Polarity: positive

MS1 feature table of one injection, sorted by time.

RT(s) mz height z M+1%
636 403.772 2.1e4 - -
636 777.546 1.9e4 - -
636 718.577 1.8e4 - -
636 416.780 1.8e4 - -
636 328.898 1.8e4 - -
636 743.589 1.7e4 - -
636 422.757 1.7e4 - -
636 386.759 1.6e4 - -
636 337.207 1.6e4 - -
636 362.261 1.6e4 - -
636 423.770 1.4e4 2 46
636 364.257 1.4e4 - -
636 805.077 1.4e4 - -
636 259.938 1.3e4 - -
636 383.787 1.0e4 - -
636 740.531 8.5e3 - -
636 361.270 8.3e3 - -
636 721.581 7.8e3 - -
636 384.283 7.7e3 - -
636 793.068 7.5e3 - -
636 373.267 6.8e3 - -
636 346.253 6.1e3 - -
636 385.754 3.1e4 2 41
636 410.761 3.1e4 2 55
636 836.607 2.9e4 - -
636 426.319 2.4e4 - -
636 404.785 2.2e4 2 54
636 343.193 2.1e4 - -
636 381.743 2.1e4 - -
636 143.981 2.1e4 - -
636 476.746 1.9e4 2 63
636 321.211 1.9e4 - -
636 242.913 1.8e4 - -
636 815.694 1.8e4 - -
636 392.276 1.7e4 - -
636 331.844 1.5e4 - -
636 731.602 1.5e4 - -
636 380.269 1.4e4 - -
636 477.758 1.4e4 - -
636 472.721 1.4e4 - -
636 476.312 1.3e4 - -
636 405.788 1.3e4 2 69
636 394.747 1.2e4 - -
636 223.987 1.2e4 - -
636 465.249 1.1e4 - -
636 407.758 1.0e4 - -
636 336.218 1.0e4 - -
636 471.720 1.0e4 - -
636 473.233 9.4e3 - -
636 360.220 9.4e3 - -
636 436.777 8.7e3 - -
636 434.303 8.3e3 - -
636 526.310 8.2e3 - -
636 475.220 8.0e3 - -
636 450.741 7.9e3 - -
636 544.342 7.4e3 - -
636 473.723 7.2e3 - -
636 485.732 6.4e3 - -
636 159.946 6.3e3 - -
636 402.761 6.2e3 - -
636 633.352 6.0e3 - -
637 100.957 3.2e4 - -
637 299.890 1.5e4 - -
637 575.500 1.5e4 1 47
637 167.984 1.5e4 - -
637 603.531 1.4e4 1 55
637 463.260 1.3e4 - -
637 347.817 1.3e4 - -
637 406.750 1.2e4 - -
637 605.545 1.1e4 1 50
637 490.811 1.1e4 - -
637 601.516 1.0e4 1 49
637 265.900 9.9e3 - -
637 379.253 9.0e3 - -
637 395.756 8.6e3 - -
637 548.405 8.4e3 - -
637 433.810 7.7e3 - -
637 625.514 7.6e3 - -
637 173.928 7.5e3 - -
637 360.844 7.2e3 - -
637 493.236 7.2e3 - -
637 327.202 6.8e3 - -
637 627.529 2.1e4 1 40
637 124.956 2.0e4 - -
637 167.988 1.4e4 - -
637 577.517 1.3e4 1 43
637 303.884 1.1e4 - -
637 925.502 8.2e3 - -
637 481.226 5.8e3 - -
637 163.990 2.7e4 - -
637 182.962 1.4e4 - -
637 184.985 5.8e3 - -
638 90.507 3.2e4 - -
638 369.351 1.6e4 - -
638 91.504 1.3e4 - -
638 186.956 1.2e4 - -
638 99.513 1.2e4 - -
638 108.961 8.2e3 - -
638 204.888 5.2e3 - -
638 81.521 3.2e4 - -
638 174.954 2.8e4 - -
638 115.963 1.9e4 - -
638 133.927 1.6e4 - -
638 126.970 1.4e4 - -
638 138.994 1.1e4 - -
638 238.943 1.0e4 - -
638 237.862 7.7e3 - -
638 117.958 6.5e3 - -
638 131.930 3.4e4 - -
638 225.911 3.3e4 - -
638 241.884 2.9e4 - -
638 184.002 2.0e4 - -
638 68.994 1.4e4 - -
638 125.082 1.4e4 - -
638 61.008 1.1e4 - -
638 197.915 1.0e4 - -
638 101.950 6.7e3 - -
638 243.919 6.2e3 - -
638 201.975 6.2e3 - -
638 209.937 5.6e3 - -
639 111.983 2.1e4 - -
639 156.986 8.1e3 - -
639 279.092 7.3e3 - -
639 278.891 1.5e4 - -
639 118.064 1.4e4 - -
639 127.966 7.9e3 - -
639 258.887 1.4e4 - -
639 149.956 9.3e3 - -
639 149.082 8.0e3 - -
639 262.915 5.4e3 - -
640 247.894 2.4e4 - -
640 98.513 8.2e3 - -
640 73.532 5.5e3 - -
640 151.036 6.4e3 - -
640 82.014 8.4e3 - -
641 169.978 3.4e4 - -
641 129.952 8.0e3 - -
641 136.463 5.1e3 - -
641 112.956 3.3e4 - -
641 392.816 1.5e4 - -
641 176.970 9.4e3 - -
641 189.961 5.9e3 - -
641 167.013 2.3e4 - -
641 176.972 9.5e3 - -
641 223.990 5.1e3 - -
642 123.040 1.8e4 - -
642 232.927 1.2e4 - -
642 191.941 6.8e3 - -
642 89.941 5.9e3 - -
642 56.966 5.1e3 - -
642 237.907 7.4e3 - -
642 244.949 6.2e3 - -
642 156.041 8.5e3 - -
642 248.900 7.9e3 - -
642 272.936 8.4e3 - -
643 297.873 1.0e4 - -
643 236.939 1.2e4 - -
643 148.976 8.1e3 - -
643 208.944 3.6e4 - -
643 171.992 1.9e4 - -
644 244.946 5.4e3 - -
645 131.969 1.2e4 - -
646 218.151 5.5e3 - -
647 288.923 5.4e3 - -
647 302.928 8.3e3 - -
649 115.978 6.3e3 - -
649 261.898 5.8e3 - -
650 218.974 1.4e4 - -
650 279.092 7.2e3 - -
651 318.898 9.7e3 1 13
651 199.975 5.1e3 - -
652 155.989 5.8e3 - -
652 142.974 1.5e4 - -
652 261.895 5.6e3 - -
653 129.951 7.2e3 - -
653 166.470 5.1e3 - -
654 114.966 1.3e4 - -
654 276.895 1.1e4 - -
654 276.899 1.1e4 - -
655 195.962 5.4e3 - -
656 111.972 1.5e4 - -
656 234.946 7.9e3 - -
657 276.895 1.0e4 - -
657 260.925 6.4e3 - -
657 145.956 6.0e3 - -
657 334.871 7.0e3 - -
657 307.904 5.9e3 - -
658 259.892 1.0e4 - -
658 287.889 2.3e4 - -
659 111.973 1.4e4 - -
660 316.054 3.3e4 - -
660 338.343 2.9e4 - -
660 88.952 2.7e4 - -
660 198.940 1.9e4 - -
660 100.111 1.2e4 - -
660 131.085 1.1e4 - -
660 220.873 1.1e4 - -
660 231.906 1.0e4 - -
660 350.832 1.0e4 - -
660 280.094 8.0e3 - -
